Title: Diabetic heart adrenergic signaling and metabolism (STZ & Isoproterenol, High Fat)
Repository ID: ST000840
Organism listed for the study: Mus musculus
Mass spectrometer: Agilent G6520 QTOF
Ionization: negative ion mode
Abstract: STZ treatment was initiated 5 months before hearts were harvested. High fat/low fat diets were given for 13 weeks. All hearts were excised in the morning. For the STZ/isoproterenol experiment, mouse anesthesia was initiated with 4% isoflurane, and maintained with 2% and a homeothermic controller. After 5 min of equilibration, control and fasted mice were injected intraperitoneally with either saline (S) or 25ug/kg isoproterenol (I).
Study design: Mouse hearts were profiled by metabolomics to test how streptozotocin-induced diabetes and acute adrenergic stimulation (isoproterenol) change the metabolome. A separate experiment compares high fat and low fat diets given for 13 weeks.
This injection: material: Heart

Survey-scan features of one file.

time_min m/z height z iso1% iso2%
26.47 532.286 8.6e2 - - -
26.47 235.923 8.6e2 - - -
26.47 177.042 7.6e2 - - -
26.48 592.324 1.4e3 - - -
26.48 664.334 1.4e3 - - -
26.48 574.317 1.4e3 - - -
26.48 418.243 1.3e3 - - -
26.48 680.352 1.2e3 - - -
26.48 623.349 1.1e3 - - -
26.48 530.291 1.1e3 - - -
26.48 557.290 1.0e3 - - -
26.48 547.306 9.6e2 - - -
26.48 528.273 8.6e2 - - -
26.48 555.281 7.5e2 - - -
26.48 436.208 7.1e2 - - -
26.48 479.266 7.1e2 - - -
26.50 631.342 1.5e3 - - -
26.50 517.286 1.4e3 - - -
26.50 693.354 1.4e3 - - -
26.50 679.364 1.3e3 - - -
26.50 516.290 1.2e3 - - -
26.50 565.315 1.2e3 - - -
26.50 576.305 9.7e2 - - -
26.50 604.329 9.2e2 - - -
26.50 533.297 8.7e2 - - -
26.50 583.328 8.6e2 - - -
26.50 595.322 8.4e2 - - -
26.50 566.309 8.4e2 - - -
26.50 632.325 7.4e2 - - -
26.52 477.279 1.5e3 - - -
26.52 664.347 1.4e3 - - -
26.52 602.316 1.2e3 - - -
26.52 549.287 1.1e3 - - -
26.52 695.350 1.1e3 1 71 -
26.52 380.908 1.1e3 - - -
26.52 579.325 1.0e3 - - -
26.52 450.300 9.0e2 - - -
26.52 304.171 8.8e2 - - -
26.52 764.390 7.5e2 - - -
26.52 556.303 7.2e2 - - -
